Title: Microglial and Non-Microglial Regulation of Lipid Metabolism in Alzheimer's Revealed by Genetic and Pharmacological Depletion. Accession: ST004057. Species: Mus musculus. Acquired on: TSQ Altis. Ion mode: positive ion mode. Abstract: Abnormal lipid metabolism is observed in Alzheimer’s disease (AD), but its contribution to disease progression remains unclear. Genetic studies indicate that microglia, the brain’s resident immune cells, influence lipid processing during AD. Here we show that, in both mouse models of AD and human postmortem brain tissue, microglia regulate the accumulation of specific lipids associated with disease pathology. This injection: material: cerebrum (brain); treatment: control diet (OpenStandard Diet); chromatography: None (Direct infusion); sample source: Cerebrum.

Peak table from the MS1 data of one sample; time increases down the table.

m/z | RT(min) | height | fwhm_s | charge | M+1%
729.2 | 6.76 | 2.3e5 | 10 | - | -
880.3 | 6.77 | 2.5e5 | 10 | - | -
978.9 | 6.77 | 2.4e5 | 152 | - | -
981.2 | 6.77 | 2.2e5 | 22 | 1 | 94
612.8 | 6.77 | 2.2e5 | 14 | - | -
636.3 | 6.77 | 1.9e5 | 146 | - | -
937.3 | 6.79 | 2.5e5 | 28 | - | -
991.6 | 6.79 | 2.4e5 | 137 | - | -
930.0 | 6.79 | 2.3e5 | 6 | - | -
963.5 | 6.79 | 2.3e5 | 9 | - | -
607.8 | 6.79 | 1.5e5 | 21 | - | -
626.1 | 6.80 | 1.9e5 | 14 | - | -
646.5 | 6.81 | 2.5e5 | 176 | - | -
892.0 | 6.81 | 2.1e5 | 6 | - | -
634.6 | 6.81 | 2.0e5 | 13 | - | -
951.2 | 6.81 | 2.0e5 | 3 | - | -
604.7 | 6.81 | 1.9e5 | 6 | - | -
686.6 | 6.83 | 2.5e5 | 30 | - | -
944.9 | 6.83 | 2.3e5 | 6 | - | -
885.3 | 6.83 | 2.3e5 | 8 | - | -
906.3 | 6.83 | 2.3e5 | 9 | - | -
616.8 | 6.83 | 1.6e5 | 8 | - | -
946.9 | 6.84 | 2.6e5 | 185 | - | -
910.1 | 6.84 | 2.5e5 | 14 | - | -
984.0 | 6.84 | 2.3e5 | 14 | - | -
686.1 | 6.84 | 1.5e5 | 6 | - | -
628.8 | 6.84 | 1.1e5 | 8 | - | -
961.1 | 6.85 | 2.5e5 | 132 | - | -
890.1 | 6.85 | 2.5e5 | 150 | - | -
964.6 | 6.85 | 2.3e5 | 181 | - | -
660.1 | 6.85 | 1.9e5 | 8 | - | -
977.7 | 6.85 | 1.9e5 | 10 | - | -
614.8 | 6.85 | 1.5e5 | 12 | - | -
892.4 | 6.87 | 2.5e5 | 3 | - | -
987.0 | 6.87 | 2.4e5 | 10 | - | -
613.9 | 6.87 | 1.8e5 | 136 | - | -
644.0 | 6.87 | 1.7e5 | 8 | - | -
990.7 | 6.88 | 2.6e5 | 160 | - | -
622.4 | 6.88 | 2.6e5 | 363 | - | -
980.1 | 6.89 | 2.4e5 | 11 | - | -
869.1 | 6.89 | 2.3e5 | 10 | - | -
955.8 | 6.89 | 2.3e5 | 139 | - | -
985.1 | 6.89 | 2.2e5 | 135 | - | -
975.0 | 6.89 | 2.1e5 | 11 | - | -
968.0 | 6.89 | 1.9e5 | 133 | - | -
641.7 | 6.89 | 1.9e5 | 133 | - | -
635.7 | 6.89 | 1.8e5 | 153 | - | -
663.2 | 6.91 | 2.4e5 | 139 | - | -
960.2 | 6.91 | 2.2e5 | 12 | - | -
662.3 | 6.91 | 2.0e5 | 139 | - | -
904.2 | 6.92 | 2.5e5 | 137 | - | -
648.5 | 6.92 | 2.4e5 | 15 | - | -
664.5 | 6.92 | 2.2e5 | 133 | - | -
945.0 | 6.93 | 2.4e5 | 4 | - | -
663.7 | 6.93 | 2.4e5 | 139 | - | -
993.7 | 6.93 | 2.3e5 | 150 | - | -
639.7 | 6.93 | 2.2e5 | 13 | - | -
616.5 | 6.93 | 2.0e5 | 186 | - | -
638.7 | 6.93 | 1.7e5 | 129 | - | -
957.7 | 6.95 | 2.4e5 | 145 | - | -
919.2 | 6.95 | 2.4e5 | 132 | - | -
949.1 | 6.95 | 2.1e5 | 128 | - | -
620.4 | 6.95 | 2.0e5 | 154 | - | -
658.0 | 6.95 | 1.8e5 | 132 | - | -
690.0 | 6.96 | 2.5e5 | 129 | - | -
714.7 | 6.96 | 2.4e5 | 4 | - | -
931.6 | 6.96 | 2.4e5 | 7 | - | -
956.7 | 6.96 | 2.3e5 | 161 | - | -
967.6 | 6.96 | 2.3e5 | 145 | - | -
617.5 | 6.96 | 2.1e5 | 150 | - | -
924.1 | 6.97 | 2.5e5 | 132 | - | -
993.1 | 6.97 | 2.4e5 | 131 | - | -
627.7 | 6.97 | 2.2e5 | 137 | - | -
917.7 | 6.97 | 2.1e5 | 144 | - | -
626.4 | 6.97 | 2.0e5 | 160 | - | -
982.0 | 6.97 | 2.0e5 | 8 | - | -
918.7 | 6.99 | 2.5e5 | 135 | - | -
659.7 | 6.99 | 2.3e5 | 126 | - | -
950.6 | 6.99 | 2.3e5 | 141 | - | -
959.9 | 6.99 | 2.3e5 | 137 | - | -
960.8 | 6.99 | 2.3e5 | 140 | - | -
977.9 | 6.99 | 2.3e5 | 139 | - | -
685.2 | 6.99 | 2.2e5 | 10 | - | -
974.2 | 6.99 | 2.1e5 | 13 | - | -
612.3 | 6.99 | 2.0e5 | 158 | - | -
647.1 | 6.99 | 1.7e5 | 129 | - | -
951.5 | 7.00 | 2.3e5 | 133 | - | -
997.4 | 7.00 | 2.2e5 | 130 | - | -
964.3 | 9.02 | 2.3e5 | 127 | - | -
660.6 | 9.02 | 2.3e5 | 134 | - | -
615.7 | 9.02 | 2.2e5 | 132 | - | -
600.8 | 9.02 | 2.1e5 | 126 | - | -
651.0 | 9.04 | 2.1e5 | 130 | - | -
561.2 | 9.04 | 2.1e5 | 20 | - | -
656.5 | 9.04 | 2.1e5 | 142 | - | -
634.4 | 9.04 | 2.1e5 | 148 | - | -
956.3 | 9.04 | 2.0e5 | 129 | - | -
998.9 | 9.07 | 2.3e5 | 141 | - | -
618.8 | 9.07 | 2.2e5 | 131 | - | -
987.8 | 9.07 | 2.2e5 | 130 | - | -
